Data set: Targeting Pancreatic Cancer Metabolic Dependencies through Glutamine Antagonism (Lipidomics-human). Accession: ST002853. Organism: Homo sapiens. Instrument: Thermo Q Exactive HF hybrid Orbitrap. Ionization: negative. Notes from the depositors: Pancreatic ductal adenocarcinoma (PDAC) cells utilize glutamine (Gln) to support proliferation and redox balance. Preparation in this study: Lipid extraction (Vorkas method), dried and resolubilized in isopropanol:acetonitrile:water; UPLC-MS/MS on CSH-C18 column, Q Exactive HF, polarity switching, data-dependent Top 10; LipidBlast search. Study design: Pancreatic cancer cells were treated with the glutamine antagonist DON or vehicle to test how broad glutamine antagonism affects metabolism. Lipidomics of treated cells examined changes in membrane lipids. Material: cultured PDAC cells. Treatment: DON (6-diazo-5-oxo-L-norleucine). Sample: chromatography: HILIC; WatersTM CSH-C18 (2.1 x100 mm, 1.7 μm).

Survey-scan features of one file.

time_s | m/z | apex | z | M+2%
1495 | 286.8729 | 5.7e4 | - | -
1495 | 121.4918 | 4.9e4 | - | -
1495 | 121.4235 | 4.3e4 | - | -
1495 | 77.7668 | 4.2e4 | - | -
1495 | 121.5001 | 4.0e4 | - | -
1495 | 158.9332 | 3.6e4 | - | -
1495 | 77.7772 | 3.3e4 | - | -
1495 | 239.9287 | 3.3e4 | - | -
1495 | 315.4003 | 3.2e4 | - | -
1495 | 77.7586 | 3.2e4 | - | -
1495 | 292.9074 | 3.1e4 | - | -
1495 | 77.7867 | 2.9e4 | - | -
1495 | 91.0050 | 2.8e4 | - | -
1495 | 77.7208 | 2.5e4 | - | -
1495 | 142.9615 | 2.4e4 | - | -
1495 | 126.9033 | 2.4e4 | - | -
1495 | 77.7467 | 2.4e4 | - | -
1495 | 168.9604 | 2.3e4 | - | -
1495 | 609.1520 | 2.3e4 | - | -
1495 | 112.0501 | 2.2e4 | - | -
1495 | 92.0239 | 2.2e4 | - | -
1496 | 121.4885 | 1.2e5 | - | -
1496 | 77.7762 | 7.6e4 | - | -
1496 | 141.0067 | 6.3e4 | - | -
1496 | 523.8178 | 6.1e4 | - | -
1496 | 77.7528 | 5.0e4 | - | -
1496 | 182.9548 | 4.9e4 | - | -
1496 | 738.7539 | 4.7e4 | - | -
1496 | 77.7700 | 4.1e4 | - | -
1496 | 420.8623 | 3.9e4 | - | -
1496 | 357.3844 | 3.8e4 | - | -
1496 | 161.9507 | 3.7e4 | - | -
1496 | 121.5222 | 3.6e4 | - | -
1496 | 100.0004 | 3.5e4 | - | -
1496 | 524.8283 | 3.3e4 | - | -
1496 | 121.4222 | 3.0e4 | - | -
1496 | 206.8948 | 2.6e4 | - | -
1496 | 715.7493 | 2.2e4 | - | -
1496 | 142.9809 | 2.1e4 | - | -
1497 | 77.7301 | 1.0e5 | - | -
1497 | 77.7428 | 9.8e4 | - | -
1497 | 121.4447 | 8.1e4 | - | -
1497 | 389.8689 | 5.5e4 | - | -
1497 | 248.9263 | 5.2e4 | - | -
1497 | 106.0397 | 4.6e4 | - | -
1497 | 181.9576 | 4.5e4 | - | -
1497 | 247.9297 | 4.5e4 | - | -
1497 | 93.0174 | 3.9e4 | - | -
1497 | 474.8344 | 3.7e4 | - | -
1497 | 222.8981 | 3.6e4 | - | -
1497 | 112.9840 | 2.7e4 | - | -
1497 | 247.9117 | 2.7e4 | - | -
1497 | 169.0970 | 2.1e4 | - | -
1499 | 77.7420 | 1.2e5 | - | -
1499 | 121.4886 | 1.0e5 | - | -
1499 | 101.9793 | 3.9e4 | - | -
1499 | 264.8981 | 3.6e4 | - | -
1499 | 255.8994 | 2.0e4 | 3 | -
1500 | 77.7743 | 6.6e4 | - | -
1500 | 77.7290 | 6.3e4 | - | -
1500 | 156.9769 | 3.7e4 | - | -
1500 | 121.5136 | 3.0e4 | - | -
1500 | 77.7528 | 3.0e4 | - | -
1500 | 157.1221 | 2.8e4 | - | -
1500 | 160.9346 | 2.2e4 | - | -
1500 | 194.8677 | 2.1e4 | - | -
1501 | 121.4660 | 1.0e5 | - | -
1501 | 77.7305 | 5.7e4 | - | -
1501 | 112.9843 | 3.5e4 | - | -
1501 | 220.9493 | 3.0e4 | - | -
1501 | 154.9463 | 2.5e4 | - | -
1501 | 121.4983 | 2.4e4 | - | -
1501 | 384.8695 | 2.3e4 | - | -
1501 | 150.9614 | 1.9e4 | - | -
1502 | 77.7303 | 3.9e4 | - | -
1502 | 771.7385 | 3.8e4 | - | -
1502 | 609.7852 | 3.2e4 | - | -
1502 | 190.9429 | 3.0e4 | - | -
1502 | 220.1776 | 2.4e4 | - | -
1502 | 495.8330 | 2.2e4 | - | -
1502 | 682.7631 | 2.0e4 | - | -
1504 | 121.5114 | 7.9e4 | - | -
1504 | 77.7649 | 6.2e4 | - | -
1504 | 576.8000 | 4.2e4 | - | -
1504 | 140.9472 | 4.0e4 | - | -
1504 | 141.0076 | 3.9e4 | - | -
1504 | 156.9778 | 3.6e4 | - | -
1504 | 121.4900 | 2.6e4 | - | -
1505 | 118.9408 | 3.3e4 | - | -
1505 | 91.0367 | 2.7e4 | - | -
1506 | 156.9065 | 4.8e4 | - | -
1506 | 91.0051 | 3.0e4 | - | -
1507 | 417.8550 | 6.1e4 | - | -
1510 | 121.4646 | 3.4e4 | - | -
1514 | 114.9365 | 8.3e4 | - | -
1514 | 125.8987 | 2.9e4 | - | -
1514 | 414.8452 | 2.4e4 | - | -
1515 | 146.9647 | 8.8e4 | - | -
1515 | 107.9328 | 6.5e4 | - | -
1515 | 156.9074 | 3.6e4 | - | -
1515 | 118.9326 | 2.5e4 | - | -
1515 | 121.5069 | 2.2e4 | - | -
1517 | 341.8676 | 3.0e4 | - | -
1517 | 353.8747 | 2.4e4 | - | -
1517 | 447.8313 | 2.1e4 | - | -
1517 | 118.0079 | 2.0e4 | - | -
1518 | 90.9856 | 7.6e4 | - | -
1518 | 361.8635 | 3.3e4 | - | -
1518 | 333.8784 | 2.3e4 | - | -
1518 | 95.0081 | 1.9e4 | - | -
1519 | 308.8818 | 4.6e4 | - | -
1519 | 300.8933 | 2.6e4 | - | -
1521 | 194.9051 | 1.3e5 | - | -
1521 | 255.8997 | 3.6e4 | - | -
1521 | 121.5090 | 2.5e4 | - | -
1522 | 235.9037 | 4.4e4 | - | -
1522 | 164.9380 | 3.5e4 | - | -
1524 | 138.9400 | 5.2e4 | - | -
1524 | 256.8895 | 2.2e4 | - | -
1525 | 190.9174 | 2.0e4 | - | -
1526 | 148.9604 | 3.9e4 | - | -
1526 | 310.8765 | 2.7e4 | - | -
1526 | 156.9063 | 2.0e4 | - | -
1528 | 90.9545 | 7.9e4 | - | -
1528 | 164.9384 | 4.0e4 | - | -
1528 | 278.8804 | 3.6e4 | - | -
1528 | 344.8520 | 2.8e4 | - | -
1528 | 121.4653 | 2.2e4 | - | -
1528 | 410.8235 | 2.0e4 | - | -
1529 | 244.9047 | 6.2e4 | - | -
1529 | 148.9607 | 4.5e4 | - | -
1531 | 114.9365 | 1.0e5 | - | -
1531 | 90.9862 | 6.9e4 | - | -
1531 | 178.9331 | 4.7e4 | - | -
1532 | 204.9124 | 1.1e5 | - | -
1532 | 326.8505 | 2.7e4 | - | -
1532 | 382.8165 | 2.4e4 | - | -
1532 | 360.8258 | 2.3e4 | - | -
1535 | 260.8787 | 6.6e4 | - | -
1536 | 238.8879 | 1.3e5 | - | -
1536 | 94.9631 | 9.0e4 | - | -
1536 | 90.9860 | 7.8e4 | - | -
1536 | 94.9963 | 4.9e4 | - | -
1536 | 96.9681 | 4.6e4 | - | -
1538 | 90.9549 | 7.3e4 | - | -
1538 | 178.9330 | 3.5e4 | - | -
1538 | 342.8240 | 2.9e4 | - | -
1542 | 72.9575 | 3.6e4 | - | -
1542 | 125.8985 | 3.4e4 | - | -
1542 | 169.0970 | 2.6e4 | - | -
1542 | 158.9355 | 2.1e4 | - | -
1542 | 174.9134 | 1.9e4 | - | -
1543 | 94.9625 | 6.6e4 | - | -
1543 | 360.7959 | 2.1e4 | - | -
1545 | 121.4647 | 2.4e4 | - | -
1545 | 125.8978 | 1.9e4 | - | -
1546 | 114.9364 | 7.3e4 | - | -
1546 | 182.9301 | 5.2e4 | - | -
1546 | 72.9794 | 4.8e4 | - | -
1546 | 96.0009 | 3.4e4 | - | -
1546 | 212.9048 | 2.1e4 | - | -
1546 | 77.7395 | 2.0e4 | - | -
1548 | 358.7982 | 5.7e4 | - | -
1548 | 156.9121 | 4.9e4 | - | -
1548 | 95.9673 | 3.7e4 | - | -
1548 | 174.9140 | 3.5e4 | - | -
1548 | 392.7736 | 3.2e4 | - | -
1548 | 121.4634 | 2.4e4 | - | -
1548 | 77.7622 | 2.2e4 | - | -
1548 | 496.7091 | 2.0e4 | - | -
1549 | 374.7717 | 7.3e4 | 1 | 36
1549 | 294.8245 | 4.9e4 | - | -
1549 | 156.9129 | 4.6e4 | - | -
1549 | 336.8163 | 3.7e4 | - | -
1549 | 414.7640 | 2.8e4 | - | -
1549 | 430.7377 | 2.4e4 | - | -
1549 | 194.9073 | 2.3e4 | - | -
1551 | 238.8840 | 2.9e4 | 1 | -
1551 | 121.5097 | 2.5e4 | - | -
1551 | 77.7637 | 2.1e4 | - | -
1551 | 77.7407 | 2.0e4 | - | -
1552 | 336.8074 | 5.9e4 | - | -
1552 | 200.9020 | 3.7e4 | - | -
1552 | 278.8506 | 2.6e4 | - | -
1552 | 121.4657 | 2.5e4 | - | -
1552 | 158.9367 | 2.3e4 | - | -
1552 | 121.5108 | 2.1e4 | - | -
1552 | 77.7632 | 2.0e4 | - | -
1553 | 116.9812 | 8.0e4 | - | -
1553 | 114.9365 | 7.5e4 | - | -
1553 | 72.9798 | 5.5e4 | - | -
1553 | 94.9959 | 5.2e4 | - | -
1553 | 96.0015 | 4.0e4 | - | -
1553 | 256.8598 | 3.1e4 | - | -
1553 | 236.9257 | 2.5e4 | - | -
1553 | 91.0365 | 2.5e4 | - | -
1553 | 134.9143 | 2.0e4 | - | -
1555 | 97.9824 | 9.0e4 | - | -
1555 | 90.9856 | 7.8e4 | - | -
1555 | 116.9362 | 4.0e4 | - | -
